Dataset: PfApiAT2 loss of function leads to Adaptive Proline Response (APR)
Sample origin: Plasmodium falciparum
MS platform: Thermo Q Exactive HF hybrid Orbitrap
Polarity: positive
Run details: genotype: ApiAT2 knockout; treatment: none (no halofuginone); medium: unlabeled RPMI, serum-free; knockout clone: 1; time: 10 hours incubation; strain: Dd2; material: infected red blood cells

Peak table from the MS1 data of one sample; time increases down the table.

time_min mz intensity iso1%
8.14 269.053 1.2e6 11
8.14 291.035 4.9e5 18
8.14 233.101 3.2e5 -
8.14 88.039 1.1e6 -
8.14 233.157 3.7e5 -
8.15 302.134 1.3e6 18
8.15 284.100 7.9e5 -
8.15 246.144 7.0e5 16
8.15 268.126 5.8e5 -
8.15 483.211 1.9e6 21
8.15 214.100 2.9e5 -
8.16 102.128 2.0e6 -
8.16 289.076 1.2e6 -
8.16 284.072 7.2e5 -
8.16 285.067 4.7e5 -
8.16 177.087 4.7e5 -
8.16 505.193 4.1e5 22
8.16 214.079 3.2e5 -
8.16 297.155 3.0e5 -
8.17 84.044 9.4e5 -
8.17 230.113 9.0e5 -
8.17 152.032 8.0e5 -
8.17 305.050 6.4e5 12
8.17 246.110 5.7e5 -
8.17 123.081 4.3e5 -
8.17 285.334 3.2e5 -
8.17 186.213 3.1e5 -
8.18 101.071 6.2e5 -
8.18 316.150 1.6e6 -
8.18 200.128 4.5e5 -
8.18 243.037 3.1e5 -
8.18 205.082 2.8e6 8
8.18 268.069 1.2e6 11
8.18 151.048 1.0e6 -
8.18 227.064 7.1e5 -
8.18 354.169 6.3e5 19
8.18 207.014 5.2e5 -
8.18 252.095 4.4e5 -
8.18 187.030 3.4e5 -
8.18 338.131 3.0e5 -
8.19 167.022 4.4e5 -
8.19 191.040 1.0e6 -
8.19 187.071 5.2e5 -
8.19 127.050 3.8e5 -
8.21 116.064 1.2e6 -
8.21 116.214 5.2e5 -
8.21 332.075 5.2e5 -
8.23 191.982 6.1e5 -
8.23 335.313 1.5e6 -
8.23 180.904 3.9e5 -
8.24 313.053 8.4e5 -
8.24 279.993 5.4e5 -
8.24 271.090 5.3e5 -
8.24 417.038 4.3e5 -
8.24 315.053 3.9e5 -
8.24 214.079 3.3e5 -
8.24 262.906 3.1e5 -
8.24 154.026 1.8e6 -
8.24 434.125 9.5e5 20
8.24 258.011 7.2e5 -
8.24 164.930 6.0e5 -
8.24 158.922 5.5e5 -
8.24 561.143 3.2e5 -
8.25 142.948 2.0e6 -
8.25 249.108 1.9e6 13
8.25 412.142 4.9e5 -
8.25 446.080 3.7e5 -
8.25 227.102 4.5e5 -
8.26 236.071 3.5e5 -
8.26 71.062 3.2e5 -
8.26 309.035 4.1e5 -
8.26 203.139 3.1e6 11
8.26 275.097 4.3e5 -
8.26 163.071 3.7e5 -
8.26 423.084 3.0e5 -
8.26 215.995 2.9e5 -
8.27 118.065 9.1e5 -
8.27 368.116 6.7e5 -
8.27 178.009 6.6e5 -
8.28 385.128 1.3e6 17
8.29 407.110 3.4e5 -
8.29 214.078 3.1e5 -
8.30 231.071 2.6e6 11
8.30 114.092 3.1e5 -
8.30 247.177 8.7e5 -
8.30 247.153 1.1e6 -
8.30 123.081 5.0e5 -
8.30 186.213 3.5e5 -
8.30 124.082 3.1e5 -
8.31 130.159 3.2e6 -
8.31 206.140 1.6e6 -
8.31 439.153 9.2e5 23
8.31 125.084 5.3e5 -
8.31 247.156 8.6e5 -
8.32 234.108 5.4e5 -
8.32 186.112 1.7e6 -
8.32 188.105 1.5e6 -
8.32 417.171 6.9e5 32
8.32 455.127 4.5e5 -
8.32 72.081 3.1e5 -
8.33 102.128 2.1e6 -
8.33 395.189 4.5e5 -
8.34 125.090 2.4e6 -
8.34 186.230 3.6e5 -
8.34 214.100 3.1e5 -
8.34 165.113 6.7e5 -
8.35 230.096 1.2e6 -
8.35 83.060 3.8e5 -
8.35 123.081 4.8e5 -
8.35 306.129 3.4e5 -
8.36 268.051 1.6e6 -
8.36 252.077 3.0e5 -
8.37 70.065 2.3e6 -
8.37 190.107 1.6e6 11
8.37 186.213 4.2e5 -
8.37 131.162 3.8e5 -
8.38 324.058 4.1e5 -
8.39 248.123 4.7e5 -
8.41 293.207 3.8e5 -
8.42 105.104 2.4e6 10
8.42 243.183 2.2e6 14
8.42 207.206 3.5e5 -
8.42 423.317 3.0e5 -
8.42 133.061 3.1e5 -
8.43 329.181 6.0e5 -
8.43 302.134 2.7e6 15
8.43 70.065 8.5e5 -
8.43 239.100 4.8e5 -
8.43 324.116 4.5e5 -
8.43 176.040 3.0e5 -
8.44 90.055 1.4e6 -
8.45 154.058 3.2e6 -
8.45 263.146 2.1e6 -
8.45 136.048 1.7e6 6
8.45 133.074 1.4e6 -
8.45 152.022 5.1e5 -
8.45 285.128 5.6e5 -
8.46 114.066 5.2e5 -
8.46 343.197 2.1e6 15
8.46 318.165 7.4e5 -
8.47 70.065 8.5e5 -
8.47 191.125 3.0e5 -
8.48 186.212 3.9e5 -
8.49 186.229 3.6e5 -
8.50 186.213 4.1e5 -
8.50 70.065 6.9e5 -
8.50 123.081 6.0e5 -
8.51 253.121 4.5e5 -
8.51 83.060 3.9e5 -
8.51 156.029 5.5e5 -
8.51 173.055 1.1e6 -
8.51 213.048 1.0e6 -
8.51 88.039 3.7e5 -
8.53 144.982 1.1e6 -
8.53 134.045 8.4e5 -
8.53 146.980 4.9e5 -
8.53 186.229 3.9e5 -
8.53 170.092 3.7e5 -
8.53 235.030 3.3e5 -
8.55 186.229 4.5e5 -
8.55 219.145 1.3e6 9
8.55 143.154 3.9e5 -
8.56 186.213 4.4e5 -
8.56 182.079 3.6e5 -
8.56 214.079 3.6e5 -
8.56 198.053 7.8e5 -
8.56 238.045 3.1e5 -
8.57 216.063 1.1e6 7
8.59 203.102 1.6e6 9
8.59 147.076 4.0e5 -
8.60 261.087 3.0e6 8
8.60 124.087 2.4e6 -
8.60 146.165 1.7e6 -
8.60 277.061 9.9e5 -
8.60 283.069 9.8e5 -
8.60 70.065 7.8e5 -
8.60 164.930 5.1e5 -
8.60 90.977 4.6e5 -
8.60 80.948 3.5e5 -
8.60 174.160 3.3e5 -
8.60 226.951 3.1e5 -
8.60 163.123 3.9e5 -
8.61 173.092 3.1e6 7
8.61 270.069 4.2e5 -
8.61 248.087 1.7e6 10
8.61 214.100 3.7e5 -
8.62 112.051 3.7e5 -
8.63 83.060 4.0e5 -
8.64 118.086 1.3e6 -
8.64 145.954 3.1e5 -
8.64 128.019 7.7e5 -
8.64 161.969 4.9e5 -
8.65 123.081 7.7e5 -
8.65 186.981 7.4e5 -
8.65 140.996 5.1e5 -
8.65 139.988 5.1e5 -
8.65 118.086 1.3e6 6
8.65 143.959 7.8e5 -
8.65 276.155 5.5e5 12
8.65 186.213 4.4e5 -
